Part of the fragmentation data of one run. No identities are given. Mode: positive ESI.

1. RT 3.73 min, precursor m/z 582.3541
80.0543[5]
87.0424[12]
89.0578[81]
90.0623[5]
102.0662[11]
103.0366[5]
117.0895[5]
124.0804[6]
131.0691[10]
133.0838[100]
134.0881[9]
146.0919[5]
155.0970[21]
175.0927[5]
177.1102[61]
178.1137[7]
188.1012[8]
199.1244[34]
221.1358[40]
243.1511[10]
254.1411[6]
265.1625[15]
309.1878[5]
571.3345[7]
571.8321[7]
579.3270[5]
579.8456[15]
580.3523[9]

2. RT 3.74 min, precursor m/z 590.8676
80.0531[5]
87.0429[9]
89.0581[79]
131.0684[8]
133.0841[100]
134.0864[6]
144.0749[5]
155.0980[4]
166.0888[9]
177.1096[46]
178.1123[6]
188.1014[12]
199.1238[15]
210.1128[7]
221.1365[27]
232.1276[12]
243.1487[23]
254.1431[6]
265.1637[11]
274.1745[4]
295.6895[5]
309.1897[6]
353.2184[4]
397.2448[5]
582.3548[8]
582.8574[9]
589.3163[11]
590.8675[31]

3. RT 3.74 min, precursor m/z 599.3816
87.0428[16]
89.0580[81]
102.0676[9]
133.0840[100]
134.0875[7]
144.0732[14]
166.0896[15]
175.0933[8]
177.1102[50]
188.1008[18]
210.1160[10]
221.1361[18]
232.1294[16]
239.1517[7]
243.1503[24]
254.1402[9]
265.1625[8]
274.1808[9]
295.6900[10]
582.3585[7]
582.8620[10]
590.8677[69]
591.3683[50]
591.8770[21]
593.3429[46]
593.8454[18]
594.3431[7]
599.3795[74]

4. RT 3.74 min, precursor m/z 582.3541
80.0524[10]
87.0434[13]
89.0580[89]
102.0672[10]
117.0881[6]
124.0796[19]
131.0684[10]
133.0831[100]
134.0857[13]
144.0742[6]
146.0929[8]
155.0966[17]
164.1018[4]
168.1003[4]
177.1108[79]
178.1128[5]
199.1247[31]
221.1349[41]
243.1507[17]
265.1624[20]
309.1902[7]
571.3228[5]
571.8448[6]
575.8476[8]
579.3113[4]
579.8468[5]
580.3449[4]
582.3513[15]

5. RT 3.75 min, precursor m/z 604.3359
89.0586[43]
102.0670[8]
103.0359[4]
133.0847[53]
134.0865[5]
144.0735[22]
166.0887[18]
177.1101[26]
188.1035[10]
199.1258[6]
210.1171[8]
221.1358[17]
232.1277[23]
254.1378[22]
265.1649[5]
276.1584[8]
298.1667[10]
342.1886[5]
593.3451[44]
593.8442[18]
594.3519[14]
597.8557[7]
601.3319[12]
601.7958[7]
601.8577[77]
602.3071[5]
602.3619[62]
604.3387[100]

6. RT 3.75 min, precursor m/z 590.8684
87.0424[11]
89.0576[87]
90.0624[7]
102.0688[7]
131.0679[12]
133.0840[100]
134.0900[6]
146.0946[9]
155.0984[10]
166.0878[7]
175.0948[9]
177.1104[64]
178.1160[5]
188.1014[8]
199.1261[29]
210.1153[5]
219.1178[6]
221.1375[36]
243.1509[19]
265.1617[16]
274.1741[5]
276.1530[7]
295.6858[7]
309.1908[7]
317.7017[6]
582.3583[9]
589.3160[17]
590.8707[19]

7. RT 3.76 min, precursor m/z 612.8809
80.0519[4]
87.0426[10]
89.0579[98]
102.0652[5]
124.0780[5]
133.0840[100]
134.0882[7]
155.0966[6]
166.0870[6]
175.0910[4]
177.1101[52]
178.1099[4]
188.1017[8]
199.1231[14]
210.1117[8]
221.1370[27]
232.1288[9]
243.1497[11]
254.1405[7]
265.1641[12]
295.6869[9]
298.1661[4]
309.1899[6]
468.2478[8]
604.3658[10]
604.8670[4]
611.3334[18]
612.8820[22]

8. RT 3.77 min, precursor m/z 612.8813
89.0578[100]
117.0889[8]
124.0807[7]
133.0843[100]
134.0863[7]
144.0743[8]
155.0987[14]
166.0898[12]
175.0938[7]
177.1098[68]
188.1027[12]
199.1236[12]
210.1129[8]
221.1367[31]
230.1508[11]
232.1313[12]
243.1510[23]
254.1428[8]
265.1641[12]
274.1841[7]
295.6920[9]
309.1865[8]
353.2117[9]
468.2493[9]
604.3746[9]
609.8519[7]
611.3354[21]
612.8828[28]

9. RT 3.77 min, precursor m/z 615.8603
87.0417[13]
89.0580[88]
91.0740[6]
102.0645[6]
117.0889[6]
133.0841[100]
134.0882[8]
144.0754[9]
155.0991[12]
166.0851[7]
175.0952[6]
177.1102[52]
178.1104[5]
188.1020[11]
199.1245[13]
221.1358[21]
232.1280[5]
243.1511[11]
254.1408[8]
265.1620[14]
276.1534[7]
295.6884[7]
353.2182[9]
604.3688[9]
612.3425[6]
612.8782[17]
613.3783[9]
615.8627[6]

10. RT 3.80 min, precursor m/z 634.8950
87.0420[8]
89.0579[73]
91.0724[5]
117.0889[7]
131.0685[11]
133.0838[100]
146.0920[5]
155.0976[7]
166.0867[10]
177.1091[56]
178.1120[5]
188.1024[7]
199.1225[14]
210.1156[11]
221.1373[34]
232.1263[10]
243.1502[15]
254.1370[8]
265.1627[8]
276.1569[6]
295.6911[11]
317.7008[6]
327.1966[5]
626.3807[12]
626.8799[10]
631.8664[7]
633.3438[17]
634.8979[30]

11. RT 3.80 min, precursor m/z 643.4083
87.0420[9]
89.0583[60]
102.0659[7]
117.0895[6]
120.0759[6]
124.0864[6]
131.0688[12]
133.0835[100]
134.0869[7]
144.0777[6]
146.0907[8]
166.0883[9]
177.1087[43]
188.1025[9]
221.1334[13]
232.1284[8]
265.1622[8]
298.1687[8]
467.2077[7]
615.3659[5]
626.3782[11]
626.8783[10]
634.8938[49]
635.3943[29]
635.8967[12]
637.3712[27]
637.8749[22]
643.4072[85]

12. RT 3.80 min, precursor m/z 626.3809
87.0419[6]
89.0584[50]
90.0608[6]
102.0650[14]
103.0348[7]
124.0792[9]
131.0673[6]
133.0836[46]
134.0882[6]
155.0985[10]
177.1101[57]
199.1239[23]
221.1371[26]
243.1509[13]
265.1616[13]
287.1788[5]
309.1876[6]
393.9722[5]
477.9943[5]
541.0066[6]
559.0122[6]
619.8622[4]
622.0279[6]
623.0307[100]
623.8735[14]
624.0360[27]
624.3721[11]
624.8802[5]

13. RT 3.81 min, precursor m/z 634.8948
87.0418[18]
89.0580[79]
103.0377[12]
117.0882[8]
124.0792[7]
133.0835[100]
134.0859[7]
144.0778[8]
166.0892[8]
175.0956[10]
177.1092[44]
188.0985[9]
199.1225[18]
210.1155[11]
221.1371[35]
222.1424[7]
232.1264[6]
243.1506[23]
265.1635[25]
283.1776[6]
295.6902[11]
353.2139[18]
615.3556[7]
626.3817[8]
626.8740[6]
631.3566[8]
633.3430[12]
634.8925[23]

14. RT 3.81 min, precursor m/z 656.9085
87.0406[8]
89.0575[100]
90.0600[7]
102.0660[7]
124.0793[16]
131.0679[11]
133.0836[99]
134.0879[8]
155.0971[9]
166.0850[14]
175.0960[8]
177.1106[77]
199.1227[10]
221.1373[31]
232.1275[8]
243.1478[17]
265.1645[17]
295.6959[8]
309.1873[12]
340.2185[6]
353.2244[6]
397.2530[7]
637.3713[6]
648.3955[6]
653.4009[7]
653.8757[10]
655.3538[12]
656.9049[35]

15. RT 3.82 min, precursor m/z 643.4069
87.0427[16]
89.0581[61]
90.0613[7]
102.0664[6]
103.0380[10]
113.0570[9]
117.0890[9]
124.0793[19]
133.0847[100]
177.1086[37]
188.1017[7]
221.1378[14]
232.1258[8]
243.1480[10]
254.1408[10]
265.1670[13]
323.1678[6]
353.2265[6]
397.2413[8]
467.2098[7]
612.8840[6]
634.8967[41]
635.3911[26]
635.8996[12]
637.3716[31]
637.8795[9]
638.3715[6]
643.4097[67]

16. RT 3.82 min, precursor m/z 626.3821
89.0577[10]
124.0773[3]
131.0721[3]
133.0842[19]
155.0966[4]
177.1084[16]
199.1238[4]
221.1369[11]
243.1494[4]
245.9374[3]
288.9354[4]
393.9675[3]
478.9874[5]
541.0090[5]
623.0320[100]
623.8721[4]
624.0349[27]
624.8813[4]

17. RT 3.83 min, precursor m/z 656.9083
80.0528[8]
87.0410[9]
89.0574[68]
102.0656[9]
103.0377[6]
117.0903[8]
124.0770[6]
131.0657[5]
133.0832[100]
175.0941[6]
177.1089[41]
178.1141[6]
188.1018[4]
199.1243[17]
221.1396[33]
222.1393[5]
243.1494[17]
252.1682[4]
265.1621[22]
274.1738[6]
287.1748[5]
295.6893[5]
309.1894[5]
317.7021[8]
353.2186[6]
648.3952[15]
655.3597[12]
656.9100[15]

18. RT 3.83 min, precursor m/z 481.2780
87.0416[29]
89.0569[60]
102.0695[27]
115.0715[31]
133.0851[39]
145.0995[25]
153.0931[22]
157.1000[21]
159.1155[23]
173.1297[28]
185.1319[20]
221.1519[22]
223.1502[20]
231.1328[28]
233.1607[23]
239.1420[38]
253.1225[21]
285.1848[22]
309.1873[28]
315.2299[47]
327.1847[23]
345.2074[23]
369.2039[21]
375.2523[100]
385.2356[33]
387.2135[73]
427.2479[25]
445.2576[59]

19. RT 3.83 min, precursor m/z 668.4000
87.0417[13]
89.0581[100]
90.0617[8]
111.0725[9]
117.0884[8]
124.0784[18]
131.0708[8]
133.0830[91]
134.0866[10]
144.0764[11]
146.0939[11]
155.0985[20]
166.0863[13]
177.1124[55]
199.1251[11]
221.1376[28]
232.1325[11]
265.1717[13]
656.9066[47]
657.4063[29]
657.9083[19]
659.3795[30]
659.8911[8]
660.3906[10]
665.4183[71]
665.9221[54]
666.4258[40]
668.4012[63]

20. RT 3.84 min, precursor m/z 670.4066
80.0514[8]
87.0416[15]
89.0583[79]
117.0907[12]
124.0799[9]
133.0837[100]
134.0867[13]
144.0737[8]
155.0971[11]
166.0865[13]
175.0943[8]
177.1094[83]
199.1252[24]
210.1148[8]
221.1376[38]
243.1481[22]
254.1392[8]
265.1624[25]
287.1730[8]
309.1916[13]
353.2111[9]
659.3834[13]
659.8950[13]
663.8863[10]
664.3865[9]
667.9027[56]
668.3990[25]
668.8973[21]

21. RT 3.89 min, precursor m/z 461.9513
80.0535[12]
87.0407[8]
89.0581[74]
100.0762[5]
102.0658[31]
111.0711[12]
117.0890[6]
124.0786[24]
133.0621[5]
133.0837[100]
134.0878[5]
140.1105[5]
146.0941[12]
155.0970[38]
168.1028[7]
177.1097[51]
178.1124[6]
188.1006[5]
199.1239[18]
221.1379[12]
265.1626[7]
283.1709[4]
299.2346[5]
309.1884[7]
326.1704[5]
371.2318[6]
459.2263[7]
460.1981[7]

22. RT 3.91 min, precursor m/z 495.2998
80.0528[4]
87.0431[3]
89.0580[20]
102.0651[3]
124.0787[7]
133.0840[37]
134.0850[3]
144.0766[8]
146.0921[4]
155.0974[6]
166.0868[9]
177.1106[9]
188.1040[6]
210.1148[6]
221.1367[10]
232.1297[7]
243.1505[6]
265.1639[6]
396.3260[67]
397.3294[14]
398.3394[3]
414.3357[100]
415.3388[26]
416.3417[4]
474.3563[4]
495.2964[23]

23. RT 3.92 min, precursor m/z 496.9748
80.0525[18]
87.0420[14]
89.0583[85]
102.0661[23]
124.0793[25]
131.0681[7]
133.0836[100]
144.0743[10]
146.0938[10]
155.0978[18]
166.0885[17]
168.1048[10]
177.1098[67]
178.1150[8]
188.0995[12]
199.1232[27]
210.1125[8]
221.1378[29]
232.1299[8]
243.1490[14]
254.1426[8]
265.1591[8]
396.3258[28]
397.3208[16]
414.3345[50]
415.3397[18]
494.2932[41]
495.2980[16]

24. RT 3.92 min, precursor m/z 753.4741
87.0409[11]
89.0584[50]
90.0619[14]
124.0816[23]
133.0835[46]
155.0968[7]
167.0946[7]
177.1109[31]
199.1273[7]
221.1373[15]
232.1347[8]
265.1644[11]
266.1464[9]
269.0619[8]
306.1503[7]
348.2126[7]
349.1770[8]
430.3424[7]
485.3216[8]
673.4088[7]
744.9638[30]
745.4608[17]
745.9661[11]
746.4642[10]
747.4393[18]
747.9489[11]
751.9636[7]
753.4714[100]

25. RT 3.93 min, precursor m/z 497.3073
80.0534[21]
87.0416[21]
89.0577[100]
102.0666[30]
124.0780[23]
131.0688[10]
133.0839[66]
134.0886[10]
146.0921[14]
155.0968[20]
166.0885[14]
168.1057[11]
177.1109[67]
188.1018[15]
199.1271[21]
210.1134[7]
215.1262[38]
216.1317[11]
221.1388[33]
232.1254[10]
243.1460[21]
265.1602[8]
396.3201[6]
397.3265[8]
414.3425[9]
437.2337[6]
479.2799[12]
494.2899[14]

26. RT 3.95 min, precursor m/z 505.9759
80.0529[14]
87.0427[12]
89.0584[100]
90.0605[8]
102.0668[45]
103.0376[4]
111.0715[5]
124.0798[29]
131.0692[9]
133.0840[78]
134.0878[5]
144.0760[9]
146.0921[25]
155.0978[32]
157.0842[4]
164.1041[7]
166.0870[12]
168.1053[14]
177.1103[47]
178.1127[4]
199.1237[17]
210.1161[4]
221.1383[23]
222.1439[4]
243.1482[7]
265.1628[3]
309.1841[4]
503.2419[4]

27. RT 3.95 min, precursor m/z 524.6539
87.0428[16]
89.0577[100]
102.0659[18]
117.0876[12]
124.0787[11]
133.0839[72]
144.0743[16]
146.0906[17]
155.1001[26]
166.0878[13]
177.1119[71]
188.1024[20]
199.1246[22]
210.1135[21]
221.1385[36]
230.1509[9]
232.1275[10]
235.7926[7]
241.1337[8]
243.1483[17]
254.1393[13]
265.1621[14]
276.1546[11]
287.1707[12]
320.1858[8]
393.2106[9]
511.9897[10]
518.9797[8]

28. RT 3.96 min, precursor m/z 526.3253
80.0543[15]
87.0422[14]
89.0579[81]
102.0663[22]
111.0705[8]
124.0775[16]
133.0839[100]
134.0874[8]
144.0712[8]
146.0917[13]
155.0982[22]
166.0901[16]
168.1038[8]
177.1118[62]
188.1033[12]
199.1220[14]
210.1147[8]
215.1262[4]
221.1355[37]
232.1285[5]
243.1491[12]
252.1615[4]
254.1417[7]
265.1659[6]
283.1736[4]
331.2122[4]
451.1904[4]
504.3131[4]

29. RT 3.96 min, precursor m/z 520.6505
80.0522[18]
87.0417[18]
89.0587[100]
102.0661[22]
111.0741[4]
117.0896[11]
124.0787[34]
131.0691[9]
133.0844[90]
134.0893[6]
144.0751[5]
146.0905[11]
155.0970[37]
166.0891[6]
168.1102[12]
175.0936[5]
177.1098[72]
178.1134[8]
188.1051[6]
199.1228[15]
210.1192[5]
212.1294[4]
221.1343[26]
222.1374[7]
254.1344[6]
265.1591[12]
276.1559[4]
415.2528[4]

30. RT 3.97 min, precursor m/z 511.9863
80.0545[13]
87.0425[11]
89.0578[98]
102.0645[11]
103.0406[18]
120.0764[11]
124.0790[21]
131.0689[10]
133.0847[100]
146.0926[9]
150.1047[8]
155.0940[12]
168.1066[29]
174.0833[9]
177.1110[47]
188.1046[8]
190.1165[11]
195.1237[7]
199.1250[19]
215.1264[19]
221.1380[58]
243.1431[18]
276.1597[6]
311.9343[7]
323.8512[8]
353.2211[16]
454.9360[7]
479.2884[9]

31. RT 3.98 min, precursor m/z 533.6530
80.0547[11]
87.0411[12]
89.0583[100]
102.0658[18]
111.0692[8]
117.0880[4]
124.0806[15]
133.0841[77]
134.0870[7]
144.0767[4]
146.0903[6]
155.0972[26]
166.0890[7]
167.0920[4]
168.1064[10]
175.0985[4]
177.1098[45]
188.1028[5]
199.1235[16]
210.1139[8]
221.1368[24]
232.1254[9]
239.1466[5]
243.1510[19]
254.1397[4]
265.1651[11]
283.1593[4]
333.1302[4]

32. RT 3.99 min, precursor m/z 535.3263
80.0528[9]
87.0430[17]
89.0575[64]
90.0609[4]
102.0664[12]
111.0723[5]
117.0907[9]
124.0792[24]
131.0673[6]
133.0838[100]
134.0862[7]
146.0931[16]
155.0985[13]
164.1017[5]
166.0854[5]
168.1072[5]
177.1105[64]
178.1167[4]
188.1007[4]
190.1178[6]
199.1247[26]
210.1141[7]
221.1362[26]
233.0722[4]
243.1465[7]
265.1607[11]
503.3108[5]
533.2534[5]

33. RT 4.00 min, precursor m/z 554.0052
87.0417[18]
89.0578[83]
90.0619[9]
102.0664[17]
124.0788[11]
131.0678[12]
133.0845[100]
144.0720[8]
146.0909[16]
155.0972[43]
166.0916[12]
177.1115[67]
178.1114[11]
188.0954[8]
199.1237[26]
210.1100[9]
215.1258[29]
219.1228[10]
221.1372[30]
232.1262[21]
243.1516[14]
265.1635[17]
303.1795[7]
523.3146[6]
547.0211[6]
548.3258[18]
548.6644[12]
550.3153[7]

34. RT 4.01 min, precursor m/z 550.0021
80.0549[9]
87.0421[20]
89.0576[85]
102.0654[17]
103.0355[5]
117.0879[4]
124.0792[15]
131.0691[7]
133.0830[100]
134.0871[7]
144.0735[4]
146.0919[17]
155.0975[37]
168.1047[7]
175.0939[4]
177.1098[66]
188.1022[14]
199.1228[23]
200.1314[3]
221.1362[23]
222.1348[4]
243.1502[19]
254.1476[5]
265.1614[8]
274.1823[6]
276.1548[4]
298.1714[4]
547.3071[4]

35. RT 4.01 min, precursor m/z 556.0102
80.0530[11]
87.0424[10]
89.0577[89]
90.0613[7]
102.0662[23]
124.0786[25]
133.0837[100]
144.0751[16]
146.0980[8]
155.0974[17]
166.0880[15]
177.1108[75]
188.1004[11]
199.1256[18]
210.1118[11]
215.1259[47]
221.1350[24]
232.1224[9]
243.1494[19]
252.1627[8]
254.1386[15]
287.1715[11]
307.1664[7]
309.1906[8]
347.2036[7]
523.3041[7]
541.3097[7]
548.6728[8]

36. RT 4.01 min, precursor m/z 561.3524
80.0537[14]
87.0425[23]
89.0577[96]
103.0388[11]
124.0792[35]
133.0846[100]
134.0886[23]
144.0773[37]
146.0891[15]
155.0945[28]
166.0871[41]
168.1070[12]
177.1102[76]
178.1125[17]
188.1027[27]
210.1180[22]
215.1261[42]
216.1310[13]
221.1371[67]
258.1414[14]
259.1582[14]
265.1629[25]
274.1746[12]
309.1883[15]
371.2227[13]
523.3061[14]
558.3492[39]
559.3398[12]

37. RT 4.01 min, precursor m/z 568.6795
87.0421[15]
89.0583[82]
102.0666[15]
111.0735[11]
117.0898[8]
133.0850[100]
144.0737[17]
155.0967[22]
166.0883[15]
175.0901[11]
177.1107[64]
188.1004[17]
199.1242[16]
215.1210[8]
221.1372[13]
232.1279[13]
243.1519[10]
252.1671[10]
254.1429[11]
265.1619[14]
276.1559[20]
322.2028[9]
349.1782[7]
353.2123[12]
412.3235[7]
557.6649[7]
563.0053[16]
563.3420[12]

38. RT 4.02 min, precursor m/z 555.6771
87.0423[33]
89.0575[93]
102.0648[19]
124.0780[17]
131.0685[16]
133.0846[100]
144.0766[8]
146.0923[26]
155.0970[43]
166.0870[14]
168.1082[25]
175.0932[8]
177.1109[100]
188.1008[15]
199.1241[31]
200.1277[7]
210.1152[20]
215.1279[20]
221.1363[39]
232.1272[9]
243.1510[32]
265.1646[21]
267.7332[7]
276.1623[8]
459.2832[9]
523.2719[7]
541.3138[7]
553.3265[7]

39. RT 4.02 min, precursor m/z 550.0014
80.0533[16]
85.0669[10]
87.0425[29]
89.0576[81]
102.0645[34]
103.0368[17]
117.0895[10]
123.0659[10]
124.0784[32]
131.0716[24]
133.0829[85]
134.0897[14]
137.0136[13]
144.0774[20]
146.0922[20]
147.0655[12]
155.0956[27]
166.0882[13]
168.1036[28]
177.1102[100]
188.1001[15]
199.1243[91]
221.1340[46]
222.1369[15]
265.1590[14]
371.2180[18]
541.6623[10]
547.3572[20]

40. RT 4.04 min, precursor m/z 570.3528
87.0421[29]
89.0579[67]
117.0888[19]
124.0830[30]
131.0697[10]
133.0836[100]
146.0906[22]
155.0989[46]
168.1069[10]
175.0931[15]
177.1103[75]
188.1037[24]
199.1206[30]
215.1231[17]
221.1354[25]
232.1254[12]
236.1564[8]
254.1409[8]
265.1629[32]
274.2148[12]
276.1518[11]
287.1810[9]
317.1786[9]
327.2002[10]
353.2221[9]
510.2959[10]
562.9993[14]
570.3531[8]

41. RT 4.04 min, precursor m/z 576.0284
87.0397[11]
89.0579[77]
117.0874[9]
124.0793[18]
131.0685[9]
133.0843[100]
134.0872[14]
146.0910[33]
155.0963[28]
166.0916[9]
177.1109[57]
188.1013[12]
199.1208[25]
207.0518[6]
210.1121[12]
215.1274[5]
221.1407[34]
232.1312[10]
243.1507[10]
265.1714[13]
270.8329[8]
271.1726[12]
291.1954[6]
331.1968[10]
485.2986[8]
556.2946[6]
567.6838[6]
569.3134[6]

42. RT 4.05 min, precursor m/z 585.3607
80.0535[8]
87.0418[19]
89.0587[63]
102.0665[13]
124.0773[12]
131.0680[12]
133.0837[100]
134.0860[8]
144.0762[9]
146.0922[12]
155.0978[15]
166.0887[9]
177.1107[66]
178.1127[8]
188.1006[15]
190.1186[7]
199.1242[16]
210.1174[8]
215.1274[15]
221.1362[38]
232.1279[24]
243.1474[16]
265.1615[17]
287.1753[8]
397.2430[7]
577.6825[7]
582.0333[8]
585.3564[12]

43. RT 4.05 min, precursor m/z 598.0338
87.0433[21]
89.0578[57]
102.0685[15]
124.0808[11]
131.0668[13]
133.0839[100]
144.0750[20]
155.0975[18]
177.1111[58]
178.1167[11]
199.1236[23]
200.1294[10]
215.1264[9]
221.1413[25]
222.1409[10]
243.1534[19]
265.1649[9]
276.1557[14]
286.1850[11]
298.1743[11]
338.8551[11]
353.2203[11]
470.2620[20]
471.2657[11]
591.3640[10]
592.3629[10]
592.7009[11]
595.3448[42]

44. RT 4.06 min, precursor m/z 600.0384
80.0524[11]
87.0428[25]
89.0576[86]
102.0665[20]
113.0548[10]
117.0905[10]
124.0786[10]
131.0684[16]
133.0843[100]
144.0757[16]
146.0921[17]
155.0963[19]
166.0894[19]
177.1109[79]
178.1163[10]
188.0996[16]
199.1241[44]
210.1131[12]
215.1247[11]
221.1361[29]
232.1290[14]
243.1525[30]
254.1400[11]
256.1621[13]
265.1678[17]
283.1660[10]
285.8465[10]
303.1729[10]

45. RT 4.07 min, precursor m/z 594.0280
80.0524[11]
87.0422[16]
89.0582[100]
90.0606[8]
102.0642[16]
124.0783[35]
131.0661[9]
133.0842[94]
134.0883[11]
147.0964[8]
155.0977[11]
166.0878[13]
168.1103[9]
175.0924[9]
177.1096[70]
190.1189[14]
199.1227[28]
221.1364[46]
254.1450[8]
265.1651[23]
279.8505[9]
288.9550[8]
299.1632[10]
345.1796[12]
353.2153[11]
470.2653[18]
576.3900[9]
590.7037[10]

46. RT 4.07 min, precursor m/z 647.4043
89.0578[16]
125.0571[3]
133.0843[14]
171.0960[3]
177.1106[4]
197.1188[6]
215.1257[100]
216.1253[7]
259.1512[20]
267.0957[5]
303.1758[7]
347.2057[5]
349.1830[4]
611.3582[12]
612.3749[7]
629.3717[17]
630.3737[5]
636.3663[3]
644.0250[4]
647.4056[36]

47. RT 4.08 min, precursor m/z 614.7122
81.0890[16]
87.0439[27]
89.0580[97]
103.0470[14]
117.0922[14]
124.0787[27]
133.0847[87]
144.0774[17]
146.0941[26]
155.0977[27]
166.0897[32]
168.1048[27]
175.0942[14]
177.1104[100]
178.1105[17]
215.1276[22]
221.1360[30]
239.1490[24]
256.1618[15]
265.1624[28]
271.1751[31]
300.1916[19]
317.7030[30]
331.1962[16]
546.3263[14]
600.3506[13]
607.7070[18]
612.3350[13]

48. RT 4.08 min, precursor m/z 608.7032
80.0520[6]
87.0415[6]
89.0569[52]
90.0619[15]
103.0375[8]
113.0561[7]
123.0796[6]
124.0787[14]
131.0695[12]
133.0847[100]
135.0943[7]
146.0899[6]
155.0950[16]
159.0991[6]
177.1096[40]
188.1046[7]
199.1241[19]
201.1089[10]
203.1240[6]
221.1344[31]
243.1466[7]
293.1926[6]
319.1618[14]
331.2245[6]
353.2102[5]
552.0176[6]
597.6852[5]
605.7087[7]

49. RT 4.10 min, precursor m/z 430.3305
89.0567[10]
128.0678[13]
155.0961[14]
172.1318[6]
174.0758[5]
177.1086[10]
187.1359[6]
188.0932[6]
199.1182[7]
203.1059[5]
228.1628[7]
228.9079[6]
233.1706[7]
233.1941[5]
245.1196[6]
274.2316[8]
283.1010[7]
299.1369[6]
353.1833[7]
359.2226[6]
361.1903[8]
363.0743[6]
368.2393[6]
388.1733[6]
391.0436[6]
412.2202[10]
428.3213[24]
430.3259[100]

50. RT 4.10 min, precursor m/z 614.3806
89.0583[71]
102.0649[34]
117.0716[19]
124.0810[19]
131.0698[15]
133.0841[100]
146.0949[14]
155.0989[37]
163.1302[11]
166.0882[18]
177.1073[38]
210.1173[11]
212.1071[11]
265.1624[12]
271.1619[12]
286.1283[19]
295.6955[13]
296.1877[11]
315.8760[11]
319.1622[54]
484.5449[13]
495.9656[12]
516.0018[11]
566.8666[11]
606.7266[13]
611.3463[16]
611.6651[11]
612.3841[11]

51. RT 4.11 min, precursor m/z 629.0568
81.0401[17]
89.0576[29]
115.0806[14]
117.0866[29]
124.0781[42]
133.0829[100]
146.0919[29]
150.0883[13]
159.0485[17]
177.1125[62]
184.0967[17]
199.1239[18]
212.1392[17]
239.1611[18]
243.1484[24]
265.1635[30]
275.1366[24]
276.8499[17]
285.8448[12]
291.1749[40]
293.1855[28]
308.1866[25]
309.1794[19]
335.2149[13]
508.3146[13]
609.3235[24]
627.3420[18]
627.4147[16]

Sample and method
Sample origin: Homo sapiens
Instrument: maXis
Study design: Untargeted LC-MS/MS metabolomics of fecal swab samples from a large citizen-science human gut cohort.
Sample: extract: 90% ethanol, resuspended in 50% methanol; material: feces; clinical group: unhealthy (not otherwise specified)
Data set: AmericanGut3K dataset
Keywords: Fecal
Repository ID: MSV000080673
